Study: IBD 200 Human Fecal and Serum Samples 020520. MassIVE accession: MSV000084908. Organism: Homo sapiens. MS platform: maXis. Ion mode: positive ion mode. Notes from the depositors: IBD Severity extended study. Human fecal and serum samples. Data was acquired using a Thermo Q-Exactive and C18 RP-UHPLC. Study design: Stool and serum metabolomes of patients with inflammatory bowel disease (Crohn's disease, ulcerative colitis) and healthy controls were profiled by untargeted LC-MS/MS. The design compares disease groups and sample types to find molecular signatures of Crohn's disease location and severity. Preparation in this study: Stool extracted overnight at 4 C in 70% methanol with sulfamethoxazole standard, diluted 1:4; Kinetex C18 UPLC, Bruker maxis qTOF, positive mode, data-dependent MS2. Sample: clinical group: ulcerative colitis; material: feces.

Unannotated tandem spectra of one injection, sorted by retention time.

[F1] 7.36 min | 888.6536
137.0599:3 226.9540:4 237.1112:3 323.2734:5 341.2867:8 346.1987:4 494.2660:3 494.3267:100 495.3328:42 496.3356:11 512.3381:54 513.3356:22 514.3448:4 556.2914:7

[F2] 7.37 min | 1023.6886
324.2939:3 341.2873:4 494.3258:72 495.3300:23 495.9216:3 496.3395:4 512.3367:100 513.3397:30 514.3493:4 515.3454:4

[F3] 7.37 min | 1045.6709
283.0970:4 534.3190:100 534.9365:3 535.3219:54 536.3208:10 556.3060:6 1045.6558:3

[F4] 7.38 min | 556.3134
123.0755:26 127.0385:25 133.0846:26 237.1062:47 421.2656:100 425.2127:23 512.3069:69 513.3109:24 553.2802:31

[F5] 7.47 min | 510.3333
81.0694:21 93.0697:13 95.0851:20 107.0847:23 109.1021:17 121.0996:24 133.0998:17 135.1174:34 136.0396:48 145.1000:13 147.1174:38 149.1304:15 154.0490:35 159.1153:30 161.1349:30 163.1097:13 163.1468:14 175.1487:20 177.1272:44 191.1430:14 201.1649:25 203.1794:13 215.1817:15 218.0803:34 229.1589:14 231.1739:15 236.0920:49 243.2065:15 278.1356:17 321.2570:20 323.2777:12 339.2699:34 341.2823:15 492.3091:100 493.3127:37 494.3236:51

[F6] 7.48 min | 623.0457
289.9410:7 331.9510:11 351.9597:5 391.9759:5 393.9704:18 413.9740:8 415.9721:8 455.9913:14 457.9853:7 475.9928:16 477.9885:35 540.0065:100 541.0065:9 558.0170:24

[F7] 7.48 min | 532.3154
123.0419:23 128.9525:25 181.0815:25 225.1094:24 419.2516:100 420.2675:28 487.2449:27 489.2067:25 514.2870:60 515.3019:23

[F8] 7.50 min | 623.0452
269.9362:5 323.2579:6 331.9537:7 333.9537:8 351.9557:5 353.9482:5 354.9390:5 393.9716:17 413.9758:13 415.9698:8 455.9884:17 457.9837:5 475.9906:21 477.9898:41 540.0052:100 541.0095:11 558.0172:29 559.0175:5 619.4035:6 620.3996:6

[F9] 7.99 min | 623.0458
289.9432:7 331.9539:7 351.9601:8 393.9688:21 395.9646:4 413.9769:8 415.9693:11 455.9896:16 475.9949:22 477.9879:34 478.9780:4 540.0067:100 541.0069:12 558.0169:38 559.0236:5

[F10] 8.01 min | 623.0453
274.9321:4 311.9441:4 331.9507:6 333.9485:6 351.9593:9 352.9483:4 353.9497:5 393.9694:21 413.9785:15 415.9723:10 455.9885:17 457.9827:6 475.9948:24 477.9909:37 478.9858:6 540.0064:100 541.0078:10 558.0148:35 559.0308:5

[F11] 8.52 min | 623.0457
331.9567:8 351.9613:7 373.9643:7 393.9716:15 413.9790:7 415.9709:14 455.9904:12 475.9918:20 477.9890:39 478.9759:5 540.0059:100 541.0098:13 558.0167:34

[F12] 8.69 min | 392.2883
67.0542:4 71.0853:2 80.0492:6 83.0845:3 85.1009:7 92.0492:5 95.0864:3 108.0437:33 109.0995:5 110.0594:13 136.0391:100 137.0436:11 138.0498:3 154.0519:3 206.0790:2 213.0204:2 220.0965:5 221.1132:3 239.2359:3 318.1989:3 348.2877:4 374.2699:12 375.2694:2
